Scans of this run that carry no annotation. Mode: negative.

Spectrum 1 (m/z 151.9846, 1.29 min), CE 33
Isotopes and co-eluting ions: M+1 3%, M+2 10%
mz,intensity
95.9346,49
96.9427,55
151.9846,100

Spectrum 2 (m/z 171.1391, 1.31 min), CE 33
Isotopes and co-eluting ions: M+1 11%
mz,intensity
61.9883,1
171.1391,100

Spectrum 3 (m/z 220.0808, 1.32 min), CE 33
mz,intensity
59.0139,6
61.9883,69
127.8897,5
160.9432,7
173.8818,18
201.0721,4
202.0788,100
203.0864,46
220.0815,32

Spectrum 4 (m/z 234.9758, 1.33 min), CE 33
mz,intensity
59.0138,100
131.9727,5
175.9626,6
190.9857,5
202.0788,22
203.0865,11
234.9757,29

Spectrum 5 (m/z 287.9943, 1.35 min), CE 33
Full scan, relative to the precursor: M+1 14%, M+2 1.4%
mz,intensity
59.0138,100
202.0788,30
203.0865,14
203.9736,6
227.9731,8
287.9944,27

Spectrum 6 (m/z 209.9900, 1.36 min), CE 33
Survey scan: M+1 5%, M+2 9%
mz,intensity
61.9883,5
80.9652,71
84.9908,19
128.0180,5
133.9921,7
202.0788,100
203.0866,43
209.9902,93

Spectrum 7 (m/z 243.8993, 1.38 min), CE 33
mz,intensity
59.0138,4
61.9884,100
197.9065,26
202.0788,17
203.0865,8
243.8994,71

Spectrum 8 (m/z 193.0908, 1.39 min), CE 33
mz,intensity
59.0140,9
79.9574,31
80.9653,6
136.0895,26
146.0875,4
146.8642,19
193.0898,100

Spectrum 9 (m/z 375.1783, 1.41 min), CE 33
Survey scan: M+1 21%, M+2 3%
mz,intensity
59.0136,4
71.0138,11
192.1157,6
202.0788,13
203.0866,6
217.0030,5
220.1468,35
221.1545,96
236.1052,89
293.1758,50
375.1782,100

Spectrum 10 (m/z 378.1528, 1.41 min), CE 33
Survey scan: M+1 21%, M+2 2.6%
mz,intensity
61.9883,54
71.0138,3
101.9809,3
202.0788,29
203.0863,13
220.1468,23
221.1546,34
236.1053,30
275.1652,3
293.1758,5
305.1239,3
306.1322,2
360.1431,2
378.1527,100

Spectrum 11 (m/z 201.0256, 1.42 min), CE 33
mz,intensity
59.0138,100
157.0358,5
201.0254,63

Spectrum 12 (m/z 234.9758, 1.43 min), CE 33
mz,intensity
59.0139,100
131.9728,4
175.9625,5
190.9861,5
202.0788,11
203.0871,5
234.9760,32

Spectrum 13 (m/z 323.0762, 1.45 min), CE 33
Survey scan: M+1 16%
mz,intensity
198.0674,14
202.0788,7
241.0732,100

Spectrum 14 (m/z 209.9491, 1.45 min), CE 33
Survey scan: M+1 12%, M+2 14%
mz,intensity
61.9884,89
202.0788,9
203.0863,4
209.9491,100

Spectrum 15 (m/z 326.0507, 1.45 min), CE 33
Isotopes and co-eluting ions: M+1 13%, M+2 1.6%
mz,intensity
61.9885,7
183.0122,6
184.0149,4
198.0674,18
202.0788,24
203.0863,10
241.0732,100
326.0510,33

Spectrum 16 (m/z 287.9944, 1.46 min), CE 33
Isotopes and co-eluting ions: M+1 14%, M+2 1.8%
mz,intensity
59.0139,100
202.0788,32
203.0867,16
203.9733,7
227.9736,8
287.9945,25

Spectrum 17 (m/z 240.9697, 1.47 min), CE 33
mz,intensity
59.0138,83
61.9883,14
196.9794,5
197.1545,9
198.0672,100
202.0788,39
203.0868,16
240.9692,27

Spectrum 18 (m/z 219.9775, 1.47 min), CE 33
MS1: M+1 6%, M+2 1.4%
mz,intensity
59.0137,5
61.9883,100
116.9527,6
127.8898,4
160.9423,6
173.8825,9
202.0788,23
203.0866,14
219.9791,22

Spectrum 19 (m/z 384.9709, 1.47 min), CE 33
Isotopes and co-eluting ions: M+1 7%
mz,intensity
61.9883,5
121.0297,17
168.9890,59
202.0788,100
203.0860,49

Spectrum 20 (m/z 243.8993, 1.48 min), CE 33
mz,intensity
61.9883,100
197.9062,28
202.0788,8
243.8990,82

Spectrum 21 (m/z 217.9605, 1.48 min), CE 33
mz,intensity
59.0138,67
60.0172,29
61.9883,27
114.9573,25
125.8923,32
148.0405,13
158.9472,26
171.8852,62
173.9704,8
174.0200,6
174.9916,10
175.0276,7
175.9957,17
176.0352,100
202.0788,75
203.0865,33
217.9613,42

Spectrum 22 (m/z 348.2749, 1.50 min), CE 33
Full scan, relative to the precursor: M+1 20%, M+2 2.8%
mz,intensity
59.0139,100
202.0788,49
203.0866,24

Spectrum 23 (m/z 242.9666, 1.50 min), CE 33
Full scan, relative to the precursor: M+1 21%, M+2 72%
mz,intensity
59.0138,100
61.9884,82
197.9064,14
198.9771,7
201.0309,5
202.0788,62
203.0865,32
242.9663,33

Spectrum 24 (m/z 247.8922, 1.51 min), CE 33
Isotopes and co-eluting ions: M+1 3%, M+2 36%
mz,intensity
61.9883,100
201.8994,20
202.0788,36
203.0864,21
247.8925,66

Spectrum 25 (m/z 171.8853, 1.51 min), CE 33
mz,intensity
61.9884,68
115.1016,5
125.8923,100
171.8865,53

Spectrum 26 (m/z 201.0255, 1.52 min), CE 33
mz,intensity
59.0139,100
61.9883,7
157.0349,5
201.0254,57

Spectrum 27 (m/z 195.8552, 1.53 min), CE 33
mz,intensity
61.9884,100
195.8553,19

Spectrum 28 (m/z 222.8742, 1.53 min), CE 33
mz,intensity
59.0138,16
61.9883,100
141.0169,10
202.0788,20
203.0862,10
222.8739,17

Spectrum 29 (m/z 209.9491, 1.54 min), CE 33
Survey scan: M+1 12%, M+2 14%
mz,intensity
61.9883,100
202.0788,5
209.9490,93

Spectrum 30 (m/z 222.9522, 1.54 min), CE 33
mz,intensity
59.0138,20
61.9883,100
141.0170,13
202.0788,26
203.0857,9
222.9522,26

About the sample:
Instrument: Thermo Orbitrap Exploris 120
Run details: run type: pooled QC; material: Colon; chromatography: HILIC; ACQUITY UPLC BEH Amide (150 x 2.1 mm, 1.7 μm)
Project: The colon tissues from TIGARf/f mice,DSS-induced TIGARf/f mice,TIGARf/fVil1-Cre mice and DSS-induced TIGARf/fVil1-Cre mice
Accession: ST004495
